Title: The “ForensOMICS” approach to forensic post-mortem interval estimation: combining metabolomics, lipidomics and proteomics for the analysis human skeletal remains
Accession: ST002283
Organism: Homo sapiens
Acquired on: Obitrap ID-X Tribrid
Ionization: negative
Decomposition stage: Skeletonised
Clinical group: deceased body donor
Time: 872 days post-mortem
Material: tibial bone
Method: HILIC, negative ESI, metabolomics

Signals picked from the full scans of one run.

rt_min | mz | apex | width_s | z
4.57 | 579.399 | 5.9e4 | 8 | -
4.57 | 834.571 | 5.2e4 | 6 | 1
4.58 | 561.450 | 6.6e4 | 13 | 1
4.59 | 713.456 | 2.3e5 | 41 | 1
4.60 | 593.403 | 1.3e5 | 7 | 1
4.60 | 649.500 | 8.0e4 | 7 | -
4.60 | 676.389 | 7.1e4 | 16 | -
4.60 | 697.433 | 5.8e4 | 12 | -
4.61 | 499.399 | 1.1e5 | 7 | 1
4.61 | 691.474 | 9.5e4 | 8 | -
4.61 | 910.757 | 9.0e4 | 19 | -
4.61 | 876.617 | 8.8e4 | 7 | -
4.61 | 785.667 | 7.5e4 | 5 | 1
4.61 | 1023.840 | 7.1e4 | 9 | 1
4.61 | 577.438 | 6.2e4 | 19 | -
4.61 | 1157.978 | 5.7e4 | 6 | -
4.61 | 521.381 | 5.2e4 | 6 | 1
4.62 | 635.440 | 5.6e4 | 17 | -
4.62 | 1135.704 | 5.4e4 | 6 | 1
4.63 | 624.519 | 2.8e5 | 7 | -
4.63 | 641.509 | 2.3e5 | 6 | 1
4.63 | 614.489 | 1.9e5 | 6 | 1
4.63 | 505.331 | 1.8e5 | 6 | 1
4.63 | 738.496 | 1.2e5 | 6 | 1
4.64 | 722.501 | 9.7e4 | 7 | 1
4.64 | 526.420 | 5.0e4 | 6 | -
4.65 | 509.430 | 1.9e5 | 7 | 1
4.65 | 623.407 | 6.8e4 | 7 | 1
4.65 | 676.511 | 6.1e4 | 6 | -
4.65 | 619.307 | 5.0e4 | 6 | 1
4.66 | 625.517 | 1.7e5 | 7 | 1
4.66 | 598.496 | 1.2e5 | 7 | 1
4.68 | 630.506 | 9.1e4 | 6 | 1
4.68 | 506.456 | 4.4e4 | 7 | -
4.71 | 669.507 | 4.6e4 | 13 | -
4.72 | 602.485 | 1.3e5 | 21 | -
4.72 | 494.361 | 1.2e5 | 7 | 1
4.72 | 705.516 | 5.6e4 | 7 | 1
4.73 | 871.652 | 1.3e5 | 12 | 1
4.73 | 639.493 | 7.4e4 | 13 | -
